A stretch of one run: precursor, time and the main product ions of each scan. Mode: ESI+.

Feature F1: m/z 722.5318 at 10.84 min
strong (>30%): 87.043 99.080 117.092 215.149 233.176 273.185 305.884 325.222 389.251 447.295 496.831 505.333 563.374 621.422 679.469 685.442 719.490 722.525

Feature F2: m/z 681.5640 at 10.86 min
strong (>30%): 337.106 365.137 681.567
medium (5-30%): 338.112 366.142 495.262 678.412
weak (<5%): 117.092 225.236 307.956 337.059 367.143 401.267 551.317 607.395 632.401 663.449 679.466

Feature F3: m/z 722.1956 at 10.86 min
strong (>30%): 81.031 87.043 99.081 117.091 215.147 233.171 409.267 438.289 447.290 467.311 496.331 525.358 563.383 621.426 679.463 685.433 718.500 718.826

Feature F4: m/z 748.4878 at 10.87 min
strong (>30%): 309.280 725.501 725.831 726.163 726.500 744.840 745.508
medium (5-30%): 337.101 615.565 676.577 677.583 678.610 744.507 745.163 745.462 745.840 746.524 746.650

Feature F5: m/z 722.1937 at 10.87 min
strong (>30%): 99.079 117.091 175.133 267.177 305.870 325.224 380.247 389.247 409.269 438.293 447.298 467.304 496.335 505.333 525.351 563.378 621.420 679.460

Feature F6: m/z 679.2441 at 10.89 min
strong (>30%): 337.105 365.136
medium (5-30%): 338.109 366.142 367.144 677.406
weak (<5%): 283.267 337.037 365.996 366.102 438.782 496.332 551.337 631.406 663.448 676.453 676.608 677.622

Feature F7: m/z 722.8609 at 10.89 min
strong (>30%): 117.090 175.132 233.177 244.165 247.827 267.177 305.873 313.200 438.287 447.295 496.324 505.335 525.348 563.374 621.421 679.461 685.433 686.450

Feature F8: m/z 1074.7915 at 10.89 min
strong (>30%): 87.045 117.092 737.498 795.544 1074.782
medium (5-30%): 157.124 505.332 622.429 679.458 725.838 796.549 835.577 911.615 1027.722 1029.727 1071.846 1072.297 1073.226

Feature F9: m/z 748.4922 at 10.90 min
strong (>30%): 725.499 725.833 726.160 726.504 744.503 744.834 745.181
medium (5-30%): 309.282 337.107 365.137 615.573 616.583 676.597 677.594 725.733 726.830 744.156 745.502

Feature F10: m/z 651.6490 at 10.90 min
strong (>30%): 337.105
medium (5-30%): 338.108 648.443 649.450
weak (<5%): 648.103 648.773 649.416 649.540

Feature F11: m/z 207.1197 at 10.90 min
strong (>30%): 148.085 165.112
medium (5-30%): 83.060 125.070 164.826 165.074 166.093 166.117 182.998 190.097
weak (<5%): 80.950 149.073 149.091 167.033

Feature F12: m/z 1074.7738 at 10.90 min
strong (>30%): 87.044 621.426 737.509 853.595 1074.775
medium (5-30%): 81.032 117.086 157.123 447.308 680.469 795.559 854.596 911.630 970.675 1052.719 1071.768 1072.315 1073.265

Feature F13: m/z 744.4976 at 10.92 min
strong (>30%): 725.498 725.829 726.165 742.840 744.501
medium (5-30%): 87.044 244.174 309.280 365.139 676.593 677.594 724.821 725.183 726.493 726.826 741.492 742.499 742.642

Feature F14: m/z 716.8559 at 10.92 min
strong (>30%): 99.079 117.091 186.123 233.174 267.178 273.187 305.872 313.200 325.217 389.250 438.289 438.788 447.291 467.309 496.325 505.332 554.363 621.422

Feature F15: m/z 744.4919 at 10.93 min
strong (>30%): 725.495 725.827 726.166 726.501 744.497
medium (5-30%): 87.045 175.134 176.130 247.164 273.168 309.274 337.096 568.367 707.452 740.866 741.031 742.500 742.827

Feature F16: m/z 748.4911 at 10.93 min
strong (>30%): 725.498 725.832 726.168 726.498 744.498 744.826 745.165 745.498
medium (5-30%): 309.277 310.286 615.574 724.833 725.155 725.438 726.830 745.427 746.166 746.656

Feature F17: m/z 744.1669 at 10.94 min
strong (>30%): 725.495 725.831 726.164 742.510 744.158
medium (5-30%): 87.045 99.079 186.126 200.117 244.167 309.278 692.137 726.093 726.498 741.191 741.472 741.555 741.981

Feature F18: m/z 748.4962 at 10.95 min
strong (>30%): 725.496 725.832 726.165 744.490 744.837 745.168
medium (5-30%): 309.275 409.267 567.376 725.424 726.097 726.504 727.180 745.504 745.847 746.175 746.579 746.649

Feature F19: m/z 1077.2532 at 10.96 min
strong (>30%): 1077.252
medium (5-30%): 1074.275 1074.775 1075.272
weak (<5%): 87.042 117.091 157.101 215.144 563.375 621.427 737.502 738.507 795.553 853.581 911.622 970.670 1027.721 1073.252

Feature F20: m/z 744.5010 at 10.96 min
strong (>30%): 725.500 725.833 726.164 744.503
medium (5-30%): 87.042 101.094 115.077 200.123 256.164 309.275 334.892 360.212 726.495 726.852 741.166 741.989 742.504 742.853

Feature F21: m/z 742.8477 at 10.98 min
strong (>30%): 87.043 244.161 258.167 295.847 337.105 373.247 725.491 725.838 726.164 737.507 739.500 740.631 741.179
medium (5-30%): 233.177 353.900 468.809 739.603 740.489

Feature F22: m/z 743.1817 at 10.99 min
strong (>30%): 87.044 200.122 725.500 725.834 726.493 729.491 741.190 743.185
medium (5-30%): 117.091 226.953 233.174 335.725 345.230 607.004 726.168 739.473 740.163 741.608

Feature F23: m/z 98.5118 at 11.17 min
strong (>30%): 87.004 96.010
medium (5-30%): 78.000 80.974 88.003 97.010
weak (<5%): 88.950 96.042

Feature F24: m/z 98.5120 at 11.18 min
strong (>30%): 87.004 96.010
medium (5-30%): 86.003 90.947 95.010 96.999
weak (<5%): 88.003

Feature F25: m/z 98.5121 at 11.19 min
strong (>30%): 87.004 96.008 97.012
medium (5-30%): 78.001 80.976 82.945 84.000 87.065 88.004 95.009
weak (<5%): 90.946

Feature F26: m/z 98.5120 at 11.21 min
strong (>30%): 87.004 96.010
medium (5-30%): 80.974
weak (<5%): 77.997 87.087 95.012 95.984 97.010

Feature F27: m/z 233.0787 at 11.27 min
strong (>30%): 193.929 211.943 233.080
medium (5-30%): 105.032 135.116 170.919 188.924 191.936 197.006 202.935 206.939 209.067 209.946 210.933 210.954 215.019 218.067 227.947

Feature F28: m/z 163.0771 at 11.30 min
strong (>30%): 105.032 163.075
medium (5-30%): 131.971 139.985 152.049
weak (<5%): 84.957 95.049 102.055 106.036 115.961 116.971 117.067 118.977 119.975 128.040 138.981 149.970 150.986

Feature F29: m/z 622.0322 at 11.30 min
strong (>30%): 622.027
medium (5-30%): 228.908 245.938 483.195 540.003
weak (<5%): 97.098 150.101 165.951 289.951 436.815 472.337 475.987 478.978 492.403 537.726 561.727 572.568 596.415

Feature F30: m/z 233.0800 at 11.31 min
strong (>30%): 233.079
medium (5-30%): 84.960 105.035 139.009 162.898 166.919 167.954 186.931 188.922 189.202 191.991 193.928 206.931 210.940 211.941 224.927 229.932 231.129

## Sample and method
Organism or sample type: Homo sapiens
Instrument: maXis
Study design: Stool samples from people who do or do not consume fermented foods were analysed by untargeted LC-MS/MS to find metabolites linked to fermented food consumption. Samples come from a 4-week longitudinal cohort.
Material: feces
Data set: Danone fermentation study
MassIVE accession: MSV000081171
